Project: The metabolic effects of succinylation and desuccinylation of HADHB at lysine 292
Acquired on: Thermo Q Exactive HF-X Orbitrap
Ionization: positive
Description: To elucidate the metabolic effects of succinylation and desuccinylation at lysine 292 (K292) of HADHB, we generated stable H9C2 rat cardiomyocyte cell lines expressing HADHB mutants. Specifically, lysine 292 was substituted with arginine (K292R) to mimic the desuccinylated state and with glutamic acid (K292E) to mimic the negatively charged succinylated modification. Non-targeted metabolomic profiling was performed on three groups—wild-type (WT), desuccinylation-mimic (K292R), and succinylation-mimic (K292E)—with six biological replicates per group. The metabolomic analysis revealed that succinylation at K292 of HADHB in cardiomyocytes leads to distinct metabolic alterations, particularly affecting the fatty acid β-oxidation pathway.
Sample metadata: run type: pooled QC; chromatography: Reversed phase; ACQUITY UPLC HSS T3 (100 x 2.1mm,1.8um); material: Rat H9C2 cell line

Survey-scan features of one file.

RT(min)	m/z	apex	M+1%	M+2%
9.10	213.983	7.0e6	-	-
9.10	238.027	6.8e6	-	-
9.10	116.524	3.9e6	-	-
9.10	125.530	2.6e6	-	-
9.10	122.025	1.5e6	-	-
9.10	99.011	1.4e6	-	-
9.10	151.062	9.9e5	-	-
9.10	247.227	9.7e5	-	-
9.10	112.023	9.4e5	-	-
9.11	99.014	6.4e6	-	-
9.11	111.523	5.6e6	-	-
9.11	145.035	4.9e6	-	-
9.11	114.526	4.1e6	-	-
9.11	174.953	2.9e6	-	-
9.11	181.978	2.8e6	-	-
9.11	202.016	2.2e6	-	-
9.11	201.986	1.2e6	-	-
9.11	123.050	9.8e5	-	-
9.11	334.882	9.1e5	-	-
9.11	440.087	7.7e5	-	-
9.12	138.495	6.4e6	-	-
9.12	296.926	5.0e6	22	-
9.12	208.070	2.0e6	-	-
9.12	137.988	1.7e6	-	-
9.12	270.933	1.2e6	-	-
9.12	91.028	9.4e5	-	-
9.12	294.931	8.2e5	-	-
9.12	128.042	7.8e5	-	-
9.13	172.957	9.2e6	-	-
9.13	153.011	7.6e6	-	-
9.13	206.040	4.8e6	-	-
9.13	167.998	3.5e6	-	-
9.13	119.523	2.7e6	-	-
9.13	277.971	1.4e6	-	-
9.13	160.010	9.2e5	-	-
9.13	253.963	8.5e5	-	-
9.15	210.009	3.9e6	-	-
9.15	232.961	1.5e6	-	-
9.15	519.142	1.3e6	-	-
9.15	364.983	1.2e6	-	-
9.15	233.960	1.1e6	-	-
9.15	378.957	9.8e5	-	-
9.15	93.141	7.4e5	-	-
9.15	239.030	7.4e5	-	-
9.16	105.520	5.2e6	-	-
9.16	110.029	3.8e6	-	-
9.16	150.056	2.7e6	-	-
9.16	82.023	8.0e5	-	-
9.17	80.050	9.7e6	-	-
9.17	110.035	1.1e6	-	-
9.17	129.543	1.0e6	-	-
9.17	520.140	7.4e5	-	-
9.18	215.011	8.2e6	-	-
9.18	197.021	1.4e6	-	-
9.18	252.967	1.3e6	-	-
9.18	163.124	9.2e5	-	-
9.20	84.045	5.7e6	-	-
9.20	141.014	1.1e6	-	-
9.20	247.965	1.1e6	-	-
9.20	167.982	8.9e5	-	-
9.20	133.530	8.6e5	-	-
9.20	88.113	7.9e5	-	-
9.20	201.089	7.5e5	-	-
9.21	84.081	7.8e6	-	-
9.21	143.040	2.3e6	-	-
9.21	252.997	8.8e5	-	-
9.22	86.060	3.0e6	-	-
9.22	185.050	1.8e6	-	-
9.24	112.967	1.4e6	-	-
9.24	127.034	1.1e6	-	-
9.24	153.077	9.0e5	-	-
9.24	172.170	8.5e5	-	-
9.25	294.977	2.0e6	-	-
9.25	154.978	1.9e6	-	-
9.25	187.017	1.9e6	-	-
9.25	140.523	1.1e6	-	-
9.25	125.035	9.9e5	-	-
9.25	154.005	7.9e5	-	-
9.25	353.310	7.8e5	-	-
9.25	97.534	7.6e5	-	-
9.26	227.060	2.7e6	-	-
9.26	160.984	9.4e5	-	-
9.26	686.200	8.6e5	-	-
9.26	75.058	8.0e5	-	-
9.26	239.012	7.9e5	-	-
9.26	186.076	7.4e5	-	-
9.27	106.539	9.5e5	-	-
9.28	163.124	7.5e5	-	-
9.28	90.075	7.4e5	-	-
9.30	98.516	1.1e6	-	-
9.30	99.010	9.2e5	-	-
9.30	149.016	7.8e5	-	-
9.31	197.017	1.7e6	-	-
9.32	115.522	2.3e6	-	-
9.33	126.022	1.4e6	-	-
9.33	371.315	7.4e5	-	-
9.35	165.994	2.9e6	-	-
9.35	111.969	2.1e6	-	-
9.35	247.227	8.6e5	-	-
9.35	186.044	8.3e5	-	-
